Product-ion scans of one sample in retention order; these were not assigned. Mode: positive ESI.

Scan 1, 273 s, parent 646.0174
232.073 ... 5
240.096 ... 6
261.135 ... 8
303.081 ... 6
328.106 ... 5
351.853 ... 5
382.965 ... 9
427.082 ... 7
438.750 ... 5
465.249 ... 7
524.592 ... 6
559.144 ... 6
608.842 ... 6
624.589 ... 5
643.307 ... 5
644.010 ... 100
644.306 ... 6
646.015 ... 10

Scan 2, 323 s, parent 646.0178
280.897 ... 6
287.883 ... 7
307.136 ... 11
319.138 ... 6
356.219 ... 5
360.784 ... 7
361.940 ... 6
377.083 ... 6
386.971 ... 5
454.118 ... 7
495.079 ... 6
511.823 ... 7
520.802 ... 7
582.942 ... 6
611.003 ... 6
611.705 ... 6
644.011 ... 100
644.135 ... 5

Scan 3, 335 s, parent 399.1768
115.960 ... 11
127.094 ... 12
153.063 ... 10
213.148 ... 10
227.922 ... 9
236.087 ... 9
263.066 ... 16
302.687 ... 9
317.089 ... 11
339.166 ... 9
339.994 ... 11
352.077 ... 11
356.988 ... 10
358.003 ... 12
367.007 ... 9
376.994 ... 12
397.145 ... 9
399.178 ... 100

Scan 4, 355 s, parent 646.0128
168.110 ... 12
313.119 ... 7
315.130 ... 10
335.849 ... 8
349.906 ... 7
375.174 ... 6
397.129 ... 7
414.900 ... 8
464.915 ... 7
489.003 ... 10
506.153 ... 11
544.964 ... 7
572.154 ... 9
622.108 ... 7
644.009 ... 100
644.096 ... 7
644.139 ... 12
646.011 ... 14

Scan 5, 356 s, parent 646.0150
166.988 ... 9
204.767 ... 7
229.123 ... 8
255.118 ... 9
312.071 ... 11
340.092 ... 7
388.231 ... 9
392.082 ... 7
396.931 ... 7
449.524 ... 7
451.115 ... 8
551.686 ... 8
556.899 ... 7
585.214 ... 7
604.455 ... 8
610.148 ... 8
644.010 ... 100
646.020 ... 8

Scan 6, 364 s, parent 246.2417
56.002 ... 7
124.087 ... 12
126.074 ... 6
132.090 ... 8
135.125 ... 6
143.129 ... 7
163.149 ... 21
172.982 ... 8
180.174 ... 27
181.152 ... 9
182.163 ... 6
198.185 ... 19
198.213 ... 6
208.167 ... 12
209.172 ... 7
226.180 ... 100
227.180 ... 26
246.241 ... 25

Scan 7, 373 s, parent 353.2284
147.060 ... 16
149.007 ... 9
159.057 ... 10
174.954 ... 13
197.106 ... 10
199.076 ... 10
231.080 ... 11
233.149 ... 13
234.152 ... 9
253.732 ... 15
255.181 ... 10
293.210 ... 13
302.289 ... 10
325.791 ... 10
332.945 ... 12
345.366 ... 11
351.164 ... 11
353.228 ... 100

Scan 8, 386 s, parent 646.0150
232.985 ... 10
247.086 ... 10
248.970 ... 11
250.183 ... 8
308.769 ... 9
320.143 ... 9
336.177 ... 9
381.111 ... 10
391.307 ... 9
393.903 ... 9
464.174 ... 13
500.214 ... 8
502.243 ... 8
561.379 ... 8
585.146 ... 10
627.036 ... 8
644.008 ... 100
644.082 ... 15

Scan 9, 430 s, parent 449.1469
98.982 ... 13
141.065 ... 12
157.050 ... 11
163.012 ... 13
209.030 ... 12
230.157 ... 10
239.044 ... 10
254.984 ... 11
265.033 ... 10
337.025 ... 24
337.078 ... 11
353.930 ... 10
393.086 ... 100
394.094 ... 14
394.136 ... 11
404.103 ... 10
420.164 ... 11
433.825 ... 11

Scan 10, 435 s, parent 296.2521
111.043 ... 61
121.106 ... 100
133.101 ... 44
170.790 ... 62
171.139 ... 45
172.092 ... 68
183.141 ... 44
195.143 ... 49
211.079 ... 52
221.095 ... 44
231.168 ... 47
234.106 ... 67
255.099 ... 55
257.253 ... 57
258.248 ... 61
259.214 ... 39
275.265 ... 37
277.217 ... 63

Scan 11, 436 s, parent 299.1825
93.069 ... 3
111.074 ... 4
167.078 ... 3
171.136 ... 3
171.204 ... 4
184.067 ... 3
197.075 ... 4
218.869 ... 4
249.928 ... 3
257.246 ... 13
257.849 ... 4
268.106 ... 4
275.257 ... 3
281.170 ... 3
288.264 ... 3
294.839 ... 3
297.247 ... 3
299.181 ... 100

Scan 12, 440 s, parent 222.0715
105.067 ... 10
107.010 ... 8
121.030 ... 17
137.057 ... 8
146.069 ... 9
149.023 ... 100
149.046 ... 8
150.028 ... 15
155.972 ... 8
161.093 ... 25
161.135 ... 9
162.102 ... 9
163.116 ... 8
177.052 ... 23
178.121 ... 8
179.008 ... 9
198.972 ... 8
203.109 ... 8

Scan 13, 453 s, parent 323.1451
141.030 ... 9
149.022 ... 9
173.157 ... 10
180.073 ... 9
180.097 ... 10
195.115 ... 11
207.081 ... 8
234.194 ... 10
245.965 ... 9
251.120 ... 10
282.846 ... 8
284.121 ... 8
285.278 ... 20
290.019 ... 9
321.211 ... 12
321.243 ... 8
321.293 ... 9
323.144 ... 100

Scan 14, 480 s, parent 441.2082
76.080 ... 12
103.048 ... 15
113.067 ... 12
167.039 ... 10
188.110 ... 11
212.001 ... 11
212.146 ... 11
243.084 ... 12
251.130 ... 10
255.093 ... 12
265.127 ... 11
299.115 ... 15
337.162 ... 20
405.107 ... 12
408.138 ... 11
423.222 ... 11
439.250 ... 10
441.210 ... 100

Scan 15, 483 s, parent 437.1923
92.898 ... 4
107.063 ... 8
120.106 ... 6
131.082 ... 4
154.075 ... 5
170.030 ... 5
195.080 ... 4
198.958 ... 6
222.967 ... 4
263.088 ... 6
277.105 ... 5
302.016 ... 4
322.817 ... 4
408.889 ... 6
415.313 ... 5
422.723 ... 6
427.682 ... 5
437.191 ... 100

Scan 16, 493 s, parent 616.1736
160.134 ... 12
174.093 ... 13
225.056 ... 12
261.958 ... 12
312.693 ... 12
332.837 ... 12
372.169 ... 13
451.119 ... 13
511.980 ... 16
539.997 ... 14
542.128 ... 13
542.161 ... 14
544.184 ... 13
557.160 ... 44
558.168 ... 20
558.223 ... 18
614.172 ... 18
616.173 ... 100

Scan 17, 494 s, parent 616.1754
197.123 ... 8
227.124 ... 7
297.089 ... 10
365.242 ... 9
466.206 ... 7
476.069 ... 8
498.144 ... 12
499.151 ... 11
505.689 ... 8
531.819 ... 7
555.250 ... 7
556.162 ... 18
556.248 ... 7
557.161 ... 46
557.245 ... 11
558.167 ... 33
584.483 ... 9
616.175 ... 100

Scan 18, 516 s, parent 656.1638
311.120 ... 3
389.210 ... 4
427.119 ... 3
443.191 ... 4
496.362 ... 4
516.790 ... 4
546.157 ... 3
555.164 ... 5
557.162 ... 29
558.164 ... 16
601.154 ... 4
614.174 ... 13
615.186 ... 4
616.175 ... 100
616.277 ... 6
616.317 ... 3
617.177 ... 39
618.178 ... 20

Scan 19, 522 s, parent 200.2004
100.117 ... 6
115.947 ... 11
116.112 ... 13
116.970 ... 8
133.099 ... 11
137.963 ... 10
152.954 ... 8
153.954 ... 6
158.959 ... 9
160.925 ... 6
162.979 ... 8
182.958 ... 7
198.182 ... 11
200.200 ... 100

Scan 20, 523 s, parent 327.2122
111.118 ... 12
146.964 ... 8
165.110 ... 11
184.086 ... 8
211.119 ... 8
226.044 ... 11
239.096 ... 14
276.827 ... 8
282.923 ... 11
284.869 ... 10
286.289 ... 13
305.032 ... 11
307.031 ... 10
308.011 ... 9
308.220 ... 10
310.171 ... 9
325.246 ... 12
327.213 ... 100

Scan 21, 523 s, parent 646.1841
135.076 ... 9
191.050 ... 8
296.890 ... 9
302.991 ... 9
360.999 ... 10
433.250 ... 12
434.161 ... 9
509.773 ... 11
551.928 ... 9
596.287 ... 8
603.166 ... 9
609.018 ... 8
617.174 ... 8
618.162 ... 9
632.154 ... 9
644.009 ... 100
644.129 ... 9
646.184 ... 20

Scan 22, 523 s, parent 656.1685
112.071 ... 3
159.034 ... 4
397.477 ... 4
411.231 ... 4
498.147 ... 4
544.955 ... 3
547.422 ... 4
557.162 ... 31
558.167 ... 14
570.189 ... 3
582.341 ... 4
613.338 ... 4
614.181 ... 6
616.174 ... 100
617.177 ... 40
617.283 ... 4
618.184 ... 12
625.260 ... 5

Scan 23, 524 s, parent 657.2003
304.026 ... 5
498.157 ... 8
527.660 ... 6
557.162 ... 57
558.167 ... 11
614.179 ... 11
615.178 ... 11
615.210 ... 12
615.516 ... 5
615.866 ... 7
616.176 ... 100
616.275 ... 5
617.086 ... 7
617.177 ... 40
617.786 ... 5
618.085 ... 5
618.172 ... 21
648.202 ... 6

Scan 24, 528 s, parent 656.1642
484.153 ... 4
494.084 ... 4
496.136 ... 4
498.148 ... 4
542.480 ... 4
555.165 ... 6
557.156 ... 33
558.162 ... 11
559.170 ... 7
587.054 ... 9
614.173 ... 12
615.169 ... 4
615.580 ... 6
615.930 ... 5
616.177 ... 100
617.180 ... 47
617.632 ... 4
617.708 ... 4

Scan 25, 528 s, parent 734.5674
152.071 ... 18
184.072 ... 100
185.084 ... 12
265.250 ... 17
326.258 ... 12
366.158 ... 17
589.570 ... 13
590.563 ... 14
615.171 ... 14
643.999 ... 43
658.197 ... 12
659.180 ... 22
696.040 ... 12
718.205 ... 13
719.214 ... 14
731.597 ... 14
732.603 ... 12
734.572 ... 26

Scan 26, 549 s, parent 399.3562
183.956 ... 6
205.086 ... 6
207.957 ... 6
209.942 ... 6
241.234 ... 7
253.121 ... 7
290.862 ... 6
296.248 ... 6
296.292 ... 100
297.305 ... 7
356.995 ... 6
357.145 ... 6
366.991 ... 7
378.013 ... 6
378.995 ... 7
379.316 ... 14
381.317 ... 8
397.325 ... 11

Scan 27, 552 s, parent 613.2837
129.087 ... 7
285.012 ... 8
295.730 ... 9
417.182 ... 8
484.140 ... 10
485.243 ... 7
496.522 ... 8
498.147 ... 16
542.151 ... 7
543.151 ... 11
555.171 ... 12
556.172 ... 6
557.163 ... 100
557.522 ... 7
558.165 ... 21
559.167 ... 12
570.411 ... 7
598.158 ... 7

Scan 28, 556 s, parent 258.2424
88.124 ... 3
104.057 ... 9
134.912 ... 5
139.901 ... 6
174.137 ... 4
212.238 ... 4
220.215 ... 5
223.050 ... 7
229.132 ... 3
230.249 ... 26
231.250 ... 9
232.260 ... 3
237.209 ... 5
240.229 ... 19
241.241 ... 9
256.298 ... 14
258.243 ... 100

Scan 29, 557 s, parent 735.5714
124.998 ... 11
184.072 ... 100
413.989 ... 9
492.936 ... 9
497.279 ... 12
529.296 ... 11
590.572 ... 9
591.554 ... 11
601.965 ... 10
606.935 ... 10
622.018 ... 11
629.043 ... 9
630.520 ... 9
644.003 ... 31
646.038 ... 10
718.206 ... 10
733.613 ... 9
735.572 ... 26

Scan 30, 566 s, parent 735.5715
125.000 ... 10
177.106 ... 12
184.074 ... 100
184.099 ... 11
185.076 ... 18
186.075 ... 9
308.301 ... 10
441.991 ... 10
542.396 ... 9
544.027 ... 11
590.561 ... 24
598.712 ... 11
615.176 ... 11
627.195 ... 11
643.998 ... 22
718.240 ... 12
732.602 ... 14
735.568 ... 29

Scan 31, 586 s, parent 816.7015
167.055 ... 13
184.072 ... 100
185.074 ... 22
186.076 ... 11
196.863 ... 12
221.083 ... 14
229.142 ... 12
264.272 ... 12
357.070 ... 12
364.790 ... 11
399.056 ... 14
616.187 ... 10
616.587 ... 10
617.609 ... 13
646.028 ... 12
721.152 ... 15
756.962 ... 11
798.654 ... 11

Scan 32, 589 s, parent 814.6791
125.000 ... 11
184.073 ... 100
185.077 ... 14
252.268 ... 14
264.263 ... 13
282.278 ... 11
299.062 ... 11
400.010 ... 15
457.168 ... 11
503.090 ... 13
507.017 ... 11
552.260 ... 12
614.151 ... 13
632.628 ... 14
635.618 ... 12
659.338 ... 13
741.174 ... 13
751.001 ... 11

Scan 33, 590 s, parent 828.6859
115.101 ... 15
151.978 ... 18
180.044 ... 16
184.072 ... 27
192.057 ... 13
207.009 ... 14
227.903 ... 12
252.265 ... 15
253.270 ... 12
264.267 ... 100
265.268 ... 34
282.275 ... 24
355.079 ... 13
369.192 ... 16
480.316 ... 14
630.638 ... 12
793.001 ... 14
811.696 ... 17

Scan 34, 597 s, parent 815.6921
184.073 ... 100
186.133 ... 11
212.230 ... 15
252.287 ... 14
264.269 ... 21
299.066 ... 11
301.056 ... 10
355.058 ... 12
412.147 ... 10
514.041 ... 11
532.108 ... 10
622.017 ... 12
634.594 ... 12
697.461 ... 12
728.875 ... 12
768.512 ... 13
813.632 ... 14
815.691 ... 31

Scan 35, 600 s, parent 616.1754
145.973 ... 12
228.967 ... 16
301.143 ... 13
317.212 ... 13
335.125 ... 21
336.131 ... 25
337.206 ... 12
341.274 ... 14
483.703 ... 11
499.174 ... 15
549.987 ... 13
555.172 ... 33
557.164 ... 49
558.164 ... 14
559.170 ... 27
564.317 ... 17
614.179 ... 24
616.176 ... 100

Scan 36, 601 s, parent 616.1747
204.995 ... 11
297.059 ... 8
301.140 ... 16
302.150 ... 12
336.125 ... 7
337.104 ... 8
337.133 ... 8
344.177 ... 7
363.166 ... 8
435.222 ... 9
470.111 ... 7
555.164 ... 7
557.162 ... 34
558.161 ... 14
558.298 ... 8
559.164 ... 22
582.202 ... 7
616.172 ... 100

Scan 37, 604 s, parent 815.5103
48.960 ... 10
113.020 ... 10
125.000 ... 9
184.073 ... 100
185.073 ... 9
222.083 ... 9
240.142 ... 9
249.184 ... 12
264.266 ... 23
282.275 ... 10
382.432 ... 9
472.813 ... 11
536.998 ... 9
590.641 ... 9
601.521 ... 11
605.276 ... 10
796.654 ... 15
815.515 ... 34

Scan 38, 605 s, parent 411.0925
130.055 ... 6
148.060 ... 6
156.968 ... 7
167.068 ... 7
184.062 ... 7
198.067 ... 6
237.148 ... 8
262.959 ... 6
264.270 ... 7
281.827 ... 5
301.142 ... 5
315.794 ... 7
320.321 ... 8
327.778 ... 6
343.234 ... 7
349.074 ... 5
370.074 ... 5
411.090 ... 100

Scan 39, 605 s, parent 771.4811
131.000 ... 10
150.031 ... 11
239.090 ... 8
243.937 ... 9
262.096 ... 9
264.114 ... 8
277.023 ... 9
394.230 ... 9
412.700 ... 8
451.250 ... 8
485.212 ... 10
501.878 ... 8
508.311 ... 9
515.620 ... 8
517.789 ... 8
622.122 ... 9
762.040 ... 10
771.485 ... 100

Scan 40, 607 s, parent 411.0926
170.053 ... 5
182.944 ... 5
184.070 ... 9
225.045 ... 9
237.108 ... 5
237.981 ... 5
243.056 ... 6
264.265 ... 6
264.958 ... 6
270.007 ... 5
271.161 ... 5
283.164 ... 8
299.073 ... 5
301.135 ... 6
375.763 ... 5
380.731 ... 5
387.193 ... 6
411.093 ... 100

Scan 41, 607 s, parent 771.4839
215.030 ... 12
220.062 ... 14
237.117 ... 13
248.212 ... 14
279.260 ... 13
336.265 ... 13
345.247 ... 13
353.171 ... 11
387.189 ... 11
394.755 ... 14
412.809 ... 12
609.185 ... 13
712.212 ... 11
735.206 ... 15
754.109 ... 11
767.517 ... 20
769.499 ... 13
771.486 ... 100

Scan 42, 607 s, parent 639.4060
166.913 ... 11
190.975 ... 11
231.141 ... 9
259.121 ... 9
301.135 ... 9
319.244 ... 11
355.277 ... 10
356.192 ... 10
432.989 ... 13
434.314 ... 12
447.743 ... 10
483.808 ... 12
536.146 ... 15
553.296 ... 12
570.050 ... 11
619.428 ... 10
625.603 ... 13
639.407 ... 100

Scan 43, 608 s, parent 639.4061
164.934 ... 9
184.072 ... 10
205.106 ... 9
268.992 ... 9
320.955 ... 9
321.243 ... 8
364.269 ... 8
386.255 ... 8
386.986 ... 8
423.274 ... 8
440.167 ... 8
451.102 ... 9
454.075 ... 10
509.302 ... 9
566.472 ... 8
619.428 ... 7
636.694 ... 10
639.406 ... 100

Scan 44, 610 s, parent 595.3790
111.047 ... 12
112.048 ... 9
142.009 ... 9
188.926 ... 10
189.008 ... 10
189.093 ... 12
263.237 ... 10
296.192 ... 13
334.827 ... 8
336.265 ... 8
339.323 ... 11
340.299 ... 7
355.326 ... 8
414.155 ... 10
509.266 ... 9
520.788 ... 10
576.404 ... 9
595.378 ... 100

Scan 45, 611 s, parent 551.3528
123.120 ... 14
124.991 ... 13
127.031 ... 12
139.070 ... 14
144.079 ... 11
155.064 ... 11
164.926 ... 12
167.958 ... 12
194.941 ... 10
218.079 ... 12
223.059 ... 12
305.307 ... 10
310.816 ... 11
425.211 ... 18
455.054 ... 11
465.284 ... 10
489.834 ... 10
551.355 ... 100

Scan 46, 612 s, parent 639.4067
135.088 ... 4
181.900 ... 5
200.880 ... 4
215.083 ... 6
272.161 ... 5
300.908 ... 4
307.230 ... 4
311.191 ... 4
317.187 ... 5
369.344 ... 4
399.191 ... 4
403.832 ... 4
457.193 ... 4
470.284 ... 4
599.286 ... 4
619.255 ... 6
636.476 ... 5
639.407 ... 100

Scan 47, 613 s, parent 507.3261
112.046 ... 11
127.035 ... 8
144.036 ... 8
156.077 ... 8
195.944 ... 7
197.056 ... 8
199.093 ... 15
207.055 ... 10
279.167 ... 9
287.152 ... 9
307.893 ... 9
314.140 ... 24
341.237 ... 10
385.720 ... 11
486.084 ... 9
502.880 ... 8
504.306 ... 16
507.328 ... 100

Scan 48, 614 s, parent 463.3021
156.076 ... 10
163.142 ... 8
171.063 ... 11
173.131 ... 8
177.003 ... 10
215.089 ... 9
217.073 ... 9
221.059 ... 9
225.005 ... 8
259.179 ... 9
259.739 ... 9
268.259 ... 8
297.123 ... 9
303.198 ... 10
325.185 ... 8
349.690 ... 10
441.811 ... 10
463.303 ... 100

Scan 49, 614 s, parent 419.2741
102.069 ... 17
131.082 ... 17
157.103 ... 16
175.146 ... 11
184.172 ... 13
217.076 ... 10
262.250 ... 15
272.961 ... 14
282.813 ... 12
307.258 ... 11
308.067 ... 13
315.836 ... 14
335.296 ... 11
377.210 ... 12
383.326 ... 10
413.876 ... 14
417.223 ... 11
419.275 ... 100

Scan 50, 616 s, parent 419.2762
107.082 ... 11
125.151 ... 11
136.929 ... 11
142.054 ... 10
154.075 ... 9
159.090 ... 14
184.075 ... 12
215.092 ... 11
220.171 ... 10
274.158 ... 9
301.135 ... 10
313.196 ... 9
333.163 ... 10
335.172 ... 9
366.032 ... 10
374.747 ... 11
401.343 ... 10
419.276 ... 100

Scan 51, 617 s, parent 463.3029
156.088 ... 5
171.066 ... 6
172.079 ... 6
186.087 ... 5
223.065 ... 6
224.072 ... 5
298.265 ... 6
317.219 ... 5
337.164 ... 6
338.154 ... 5
347.086 ... 5
350.084 ... 6
361.006 ... 5
361.131 ... 6
364.660 ... 5
377.191 ... 6
391.228 ... 5
463.303 ... 100

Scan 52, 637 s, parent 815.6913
102.939 ... 8
124.998 ... 9
149.046 ... 11
164.159 ... 8
184.072 ... 100
184.118 ... 8
185.080 ... 13
264.267 ... 23
266.296 ... 7
271.220 ... 7
316.112 ... 8
352.170 ... 7
357.066 ... 7
579.141 ... 7
581.071 ... 7
616.596 ... 7
784.142 ... 7
815.703 ... 16

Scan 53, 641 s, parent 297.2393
103.116 ... 8
125.131 ... 9
135.118 ... 10
163.152 ... 7
167.919 ... 8
240.235 ... 8
249.096 ... 10
250.960 ... 7
257.004 ... 7
257.247 ... 15
258.256 ... 9
258.997 ... 7
277.178 ... 10
279.241 ... 6
281.241 ... 6
282.693 ... 10
285.840 ... 9
297.240 ... 100

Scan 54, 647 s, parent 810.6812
107.082 ... 9
135.113 ... 8
184.073 ... 100
184.101 ... 10
192.095 ... 9
264.259 ... 12
264.308 ... 8
265.275 ... 11
313.105 ... 7
349.114 ... 9
352.361 ... 9
506.900 ... 9
573.495 ... 8
603.258 ... 8
618.612 ... 7
635.621 ... 9
789.651 ... 10
796.654 ... 8

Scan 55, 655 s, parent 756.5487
120.966 ... 13
124.998 ... 15
146.978 ... 17
183.065 ... 13
184.071 ... 100
184.108 ... 21
184.834 ... 14
239.234 ... 13
249.083 ... 16
272.158 ... 14
281.047 ... 16
282.051 ... 13
285.007 ... 15
431.192 ... 14
434.662 ... 13
558.157 ... 13
575.421 ... 15
630.515 ... 17

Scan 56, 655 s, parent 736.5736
75.093 ... 3
104.108 ... 3
124.999 ... 4
147.077 ... 2
166.059 ... 2
184.073 ... 100
185.076 ... 9
186.075 ... 3
282.312 ... 3
349.122 ... 3
407.038 ... 2
408.113 ... 3
562.354 ... 8
591.567 ... 3
644.012 ... 3
732.585 ... 3
734.562 ... 22
736.573 ... 13

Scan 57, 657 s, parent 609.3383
119.082 ... 12
123.116 ... 11
184.070 ... 9
211.093 ... 10
263.169 ... 13
286.008 ... 10
301.173 ... 10
321.236 ... 9
337.148 ... 11
337.221 ... 10
337.831 ... 12
426.762 ... 9
434.658 ... 12
466.386 ... 12
482.130 ... 10
590.372 ... 10
606.955 ... 9
609.341 ... 100

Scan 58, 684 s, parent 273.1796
96.087 ... 14
103.077 ... 12
112.118 ... 11
150.130 ... 11
170.069 ... 10
212.203 ... 10
214.011 ... 11
219.829 ... 10
229.213 ... 11
229.241 ... 10
230.218 ... 100
233.128 ... 11
247.227 ... 12
249.238 ... 16
256.260 ... 11
271.158 ... 10
271.199 ... 12
273.177 ... 53

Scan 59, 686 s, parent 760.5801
98.982 ... 10
109.101 ... 10
132.110 ... 9
141.117 ... 10
184.073 ... 100
197.061 ... 9
239.091 ... 11
282.048 ... 9
299.065 ... 8
300.059 ... 10
344.291 ... 10
367.269 ... 10
420.959 ... 9
431.799 ... 8
601.511 ... 8
756.615 ... 12
758.566 ... 9
760.577 ... 59

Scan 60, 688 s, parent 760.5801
125.000 ... 8
130.010 ... 5
147.003 ... 6
149.131 ... 5
171.152 ... 6
184.072 ... 100
185.075 ... 14
278.245 ... 6
281.049 ... 7
326.273 ... 7
327.231 ... 5
344.229 ... 6
408.965 ... 6
505.339 ... 6
577.511 ... 9
696.936 ... 6
758.565 ... 7
760.576 ... 31

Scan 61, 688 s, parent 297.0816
88.077 ... 6
102.093 ... 16
116.108 ... 6
137.956 ... 6
180.183 ... 6
187.165 ... 6
207.029 ... 6
207.808 ... 6
208.200 ... 7
225.040 ... 6
239.235 ... 8
254.137 ... 6
256.264 ... 100
257.265 ... 20
258.271 ... 6
274.277 ... 6
275.254 ... 7
295.228 ... 6

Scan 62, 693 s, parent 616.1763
149.058 ... 9
227.034 ... 10
285.813 ... 11
309.247 ... 13
313.277 ... 9
332.938 ... 9
334.172 ... 9
459.926 ... 13
461.885 ... 11
493.254 ... 10
503.304 ... 10
555.263 ... 9
557.164 ... 57
557.237 ... 12
558.159 ... 19
559.134 ... 11
614.174 ... 15
616.175 ... 100

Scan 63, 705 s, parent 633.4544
78.005 ... 9
109.101 ... 11
185.965 ... 8
195.177 ... 7
241.095 ... 7
264.176 ... 9
282.285 ... 9
304.196 ... 10
304.264 ... 23
305.268 ... 13
306.266 ... 7
351.248 ... 7
352.249 ... 11
353.104 ... 7
353.264 ... 100
354.267 ... 14
374.097 ... 11
633.455 ... 30

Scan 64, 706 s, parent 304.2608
90.913 ... 9
133.926 ... 5
149.131 ... 7
149.933 ... 8
151.946 ... 7
159.112 ... 7
202.869 ... 10
203.872 ... 9
209.056 ... 7
215.098 ... 8
230.860 ... 8
264.231 ... 6
278.175 ... 7
302.137 ... 4
302.309 ... 6
304.260 ... 100

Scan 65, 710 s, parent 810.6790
86.876 ... 6
124.997 ... 7
135.113 ... 6
184.074 ... 100
185.075 ... 18
186.079 ... 8
198.075 ... 7
252.268 ... 13
264.270 ... 23
279.237 ... 7
442.275 ... 7
476.290 ... 6
483.296 ... 6
615.176 ... 6
632.638 ... 6
729.971 ... 8
794.194 ... 6
796.654 ... 9

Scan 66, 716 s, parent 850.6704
140.009 ... 9
149.036 ... 9
184.073 ... 9
212.021 ... 9
263.233 ... 10
282.283 ... 9
282.321 ... 10
292.264 ... 9
293.298 ... 12
300.290 ... 11
355.097 ... 9
478.323 ... 9
509.262 ... 9
531.287 ... 10
684.643 ... 32
685.664 ... 11
792.564 ... 10
850.672 ... 100

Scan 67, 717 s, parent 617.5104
267.938 ... 37
287.957 ... 55
331.951 ... 69
351.960 ... 36
353.952 ... 48
373.968 ... 41
391.979 ... 38
393.976 ... 100
396.946 ... 41
413.975 ... 56
415.970 ... 97
455.984 ... 53
475.991 ... 55
540.014 ... 80
557.166 ... 67
558.015 ... 54
558.159 ... 63
617.506 ... 67

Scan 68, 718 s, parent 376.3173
119.084 ... 9
159.084 ... 12
161.056 ... 8
177.069 ... 9
213.991 ... 8
232.075 ... 11
239.948 ... 10
244.263 ... 9
273.109 ... 11
293.829 ... 9
314.182 ... 9
335.157 ... 12
337.231 ... 8
339.180 ... 14
341.299 ... 6
352.861 ... 7
355.138 ... 7
376.320 ... 100

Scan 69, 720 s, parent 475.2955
210.931 ... 12
250.881 ... 10
251.046 ... 100
252.022 ... 9
252.048 ... 27
253.057 ... 10
307.110 ... 30
310.269 ... 9
321.710 ... 9
363.172 ... 84
364.171 ... 26
411.243 ... 9
419.234 ... 37
419.309 ... 11
420.241 ... 14
438.238 ... 8
473.306 ... 10
475.291 ... 31

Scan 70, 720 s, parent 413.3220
113.022 ... 14
156.983 ... 15
171.053 ... 12
181.005 ... 12
184.074 ... 20
189.014 ... 12
196.125 ... 14
218.043 ... 12
219.098 ... 12
240.093 ... 14
265.269 ... 14
278.285 ... 14
330.104 ... 12
334.979 ... 13
351.331 ... 14
394.347 ... 13
402.263 ... 13
413.323 ... 100

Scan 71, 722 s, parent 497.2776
122.114 ... 10
135.923 ... 11
136.086 ... 12
177.993 ... 11
203.067 ... 16
240.265 ... 13
251.202 ... 12
263.230 ... 10
273.264 ... 11
308.119 ... 16
369.176 ... 13
386.185 ... 10
393.284 ... 16
437.190 ... 12
441.214 ... 10
454.354 ... 12
495.336 ... 10
497.279 ... 100

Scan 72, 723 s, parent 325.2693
112.052 ... 14
137.133 ... 13
159.115 ... 7
165.123 ... 10
168.177 ... 10
176.984 ... 6
197.151 ... 6
228.892 ... 10
232.921 ... 11
242.201 ... 9
248.854 ... 12
253.213 ... 7
282.258 ... 14
283.970 ... 8
285.285 ... 10
299.874 ... 10
309.177 ... 9
325.272 ... 100

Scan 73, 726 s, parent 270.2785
74.916 ... 3
97.101 ... 6
102.088 ... 6
103.094 ... 4
110.946 ... 4
149.121 ... 4
176.974 ... 4
203.872 ... 4
209.856 ... 5
214.209 ... 3
222.219 ... 3
228.273 ... 4
229.063 ... 5
229.238 ... 3
231.126 ... 4
237.231 ... 5
251.038 ... 6
270.279 ... 100

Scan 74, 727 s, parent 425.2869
109.101 ... 5
133.046 ... 5
139.147 ... 5
169.013 ... 6
171.001 ... 5
173.988 ... 5
189.988 ... 5
214.096 ... 5
230.036 ... 5
240.241 ... 7
241.191 ... 5
267.092 ... 5
317.099 ... 7
335.165 ... 5
394.013 ... 5
396.262 ... 5
423.274 ... 5
425.288 ... 100

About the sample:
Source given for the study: mixed oral bacterial isolates
Acquired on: maXis
Sample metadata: medium: SHI medium with sucrose; material: biofilm extract
Project: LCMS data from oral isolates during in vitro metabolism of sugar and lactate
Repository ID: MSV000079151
